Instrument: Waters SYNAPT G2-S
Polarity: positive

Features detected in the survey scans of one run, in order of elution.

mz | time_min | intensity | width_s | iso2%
306.133 | 3.36 | 7.0e2 | 35 | -
261.145 | 3.36 | 6.6e2 | 25 | -
397.144 | 3.36 | 6.6e2 | 25 | -
293.168 | 3.36 | 6.0e2 | 32 | -
123.115 | 3.36 | 5.9e2 | 65 | -
449.172 | 3.42 | 1.9e3 | 28 | -
409.141 | 3.42 | 1.9e3 | 40 | -
140.067 | 3.42 | 1.8e3 | 65 | -
269.133 | 3.42 | 1.8e3 | 28 | -
295.184 | 3.42 | 1.5e3 | 48 | -
107.048 | 3.42 | 1.3e3 | 25 | -
435.123 | 3.42 | 1.1e3 | 15 | -
233.152 | 3.42 | 1.1e3 | 23 | -
263.124 | 3.42 | 1.0e3 | 68 | -
243.117 | 3.42 | 8.8e2 | 32 | -
403.130 | 3.42 | 8.6e2 | 28 | -
215.140 | 3.42 | 8.5e2 | 25 | -
136.046 | 3.42 | 8.0e2 | 48 | -
245.891 | 3.42 | 5.6e2 | 84 | -
330.133 | 3.50 | 1.2e3 | 48 | -
288.122 | 3.50 | 1.2e3 | 36 | -
136.930 | 3.50 | 9.2e2 | 33 | -
141.982 | 3.50 | 6.5e2 | 43 | -
191.940 | 3.50 | 5.1e2 | 25 | -
321.092 | 3.56 | 1.7e3 | 15 | -
357.147 | 3.56 | 7.5e2 | 40 | -
365.116 | 3.61 | 2.1e3 | 20 | -
401.137 | 3.61 | 1.3e3 | 28 | -
321.164 | 3.61 | 4.2e2 | 53 | -
101.939 | 3.61 | 3.2e2 | 43 | -
497.119 | 3.69 | 2.1e3 | 28 | -
471.213 | 3.69 | 1.6e3 | 16 | -
211.058 | 3.69 | 1.5e3 | 13 | -
469.198 | 3.69 | 1.3e3 | 28 | -
185.095 | 3.69 | 3.5e2 | 28 | -
223.094 | 3.75 | 2.2e3 | 16 | -
167.105 | 3.75 | 2.1e3 | 20 | -
161.095 | 3.75 | 1.5e3 | 16 | -
379.095 | 3.75 | 1.1e3 | 25 | -
221.152 | 3.75 | 8.8e2 | 32 | -
304.153 | 3.83 | 2.0e3 | 20 | -
477.126 | 3.83 | 2.8e2 | 32 | -
156.041 | 3.89 | 3.6e2 | 43 | -
107.048 | 3.97 | 1.8e3 | 15 | -
361.136 | 3.97 | 1.7e3 | 20 | -
381.150 | 3.97 | 1.3e3 | 16 | -
199.179 | 3.97 | 1.1e3 | 28 | -
253.141 | 3.97 | 6.8e2 | 20 | -
269.187 | 3.97 | 4.4e2 | 23 | -
152.985 | 3.97 | 3.9e2 | 60 | -
135.991 | 3.97 | 3.0e2 | 28 | -
417.111 | 3.97 | 2.3e2 | 25 | -
413.133 | 4.02 | 1.2e3 | 36 | -
469.198 | 4.02 | 1.1e3 | 20 | -
523.246 | 4.02 | 9.0e2 | 32 | -
141.982 | 4.02 | 4.5e2 | 25 | -
116.950 | 4.02 | 3.5e2 | 68 | -
399.157 | 4.08 | 2.1e3 | 40 | -
133.063 | 4.08 | 1.4e3 | 15 | -
326.192 | 4.08 | 1.4e3 | 15 | -
287.084 | 4.08 | 9.0e2 | 20 | -
301.071 | 4.08 | 7.1e2 | 51 | -
281.067 | 4.08 | 5.5e2 | 28 | -
457.197 | 4.16 | 1.9e3 | 16 | -
423.121 | 4.16 | 1.9e3 | 33 | -
257.133 | 4.16 | 1.7e3 | 12 | -
281.098 | 4.16 | 6.1e2 | 45 | -
281.170 | 4.16 | 4.2e2 | 43 | -
221.113 | 4.22 | 2.0e3 | 21 | -
215.125 | 4.22 | 1.9e3 | 32 | -
303.193 | 4.30 | 1.6e3 | 28 | -
237.107 | 4.30 | 1.2e3 | 35 | -
205.083 | 4.30 | 7.3e2 | 32 | -
283.112 | 4.30 | 6.4e2 | 32 | -
253.192 | 4.30 | 3.7e2 | 45 | -
143.084 | 4.36 | 2.2e3 | 20 | -
205.120 | 4.36 | 2.0e3 | 36 | -
199.019 | 4.36 | 1.9e3 | 16 | -
131.084 | 4.36 | 1.7e3 | 16 | -
183.114 | 4.36 | 1.7e3 | 28 | -
263.064 | 4.36 | 1.6e3 | 33 | -
128.061 | 4.36 | 1.4e3 | 20 | -
187.110 | 4.36 | 1.4e3 | 33 | -
173.094 | 4.36 | 1.3e3 | 16 | -
189.125 | 4.36 | 1.2e3 | 16 | -
145.062 | 4.36 | 1.1e3 | 25 | -
207.135 | 4.36 | 1.1e3 | 25 | -
169.099 | 4.36 | 1.0e3 | 45 | -
109.100 | 4.36 | 9.9e2 | 33 | -
171.115 | 4.36 | 9.3e2 | 28 | -
155.084 | 4.36 | 9.1e2 | 16 | -
203.141 | 4.36 | 8.5e2 | 28 | -
297.164 | 4.36 | 7.2e2 | 35 | -
235.130 | 4.44 | 2.1e3 | 23 | -
195.136 | 4.44 | 1.5e3 | 28 | -
301.157 | 4.44 | 1.4e3 | 28 | -
409.177 | 4.44 | 1.3e3 | 25 | -
175.110 | 4.44 | 1.2e3 | 36 | -
393.141 | 4.44 | 6.4e2 | 48 | -
353.153 | 4.44 | 5.0e2 | 28 | -
